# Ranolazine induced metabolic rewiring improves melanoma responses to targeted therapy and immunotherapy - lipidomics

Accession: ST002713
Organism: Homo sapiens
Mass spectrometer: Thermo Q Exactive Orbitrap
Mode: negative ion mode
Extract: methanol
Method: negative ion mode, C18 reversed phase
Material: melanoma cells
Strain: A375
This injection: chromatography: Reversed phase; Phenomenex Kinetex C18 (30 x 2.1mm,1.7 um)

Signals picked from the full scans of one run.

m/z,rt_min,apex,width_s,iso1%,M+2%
195.0503,0.20,1.3e7,4,-,-
134.8935,0.20,6.1e6,3,-,-
306.0767,0.20,4.9e6,4,-,-
146.0448,0.20,3.0e6,4,-,-
275.0175,0.20,2.9e6,4,-,-
136.8905,0.20,2.1e6,3,-,-
216.9280,0.20,1.7e6,4,-,-
328.0585,0.20,8.5e5,5,-,-
198.9172,0.20,7.4e5,5,-,-
296.9994,0.20,7.3e5,7,-,-
191.0190,0.20,4.8e5,3,-,-
268.8010,0.22,2.7e7,4,-,-
270.7981,0.22,1.7e7,4,-,-
266.8040,0.22,1.6e7,4,-,-
352.7833,0.22,6.6e6,4,-,-
154.9272,0.22,6.5e6,5,-,-
292.8277,0.22,6.1e6,4,-,-
234.8686,0.22,6.0e6,5,-,-
294.8246,0.22,6.0e6,4,-,-
350.7863,0.22,5.5e6,4,-,-
210.8418,0.22,5.4e6,4,-,-
272.7952,0.22,5.0e6,4,-,-
236.8657,0.22,4.5e6,5,-,-
150.8855,0.22,4.1e6,4,-,-
152.8826,0.22,4.0e6,5,-,-
410.7419,0.22,3.8e6,4,-,-
468.7004,0.22,3.8e6,4,-,-
208.8447,0.22,3.8e6,4,-,-
470.6977,0.22,3.2e6,4,-,-
354.7803,0.22,3.1e6,4,-,-
526.6589,0.22,2.8e6,4,-,-
412.7389,0.22,2.6e6,4,-,-
408.7447,0.22,2.5e6,4,-,-
212.8389,0.22,2.4e6,4,-,-
156.9243,0.22,2.3e6,5,-,-
296.8216,0.22,2.0e6,5,-,-
466.7033,0.22,1.9e6,4,-,-
154.8797,0.22,1.4e6,4,-,-
468.7183,0.22,1.3e6,4,-,-
552.6826,0.22,9.9e5,4,-,-
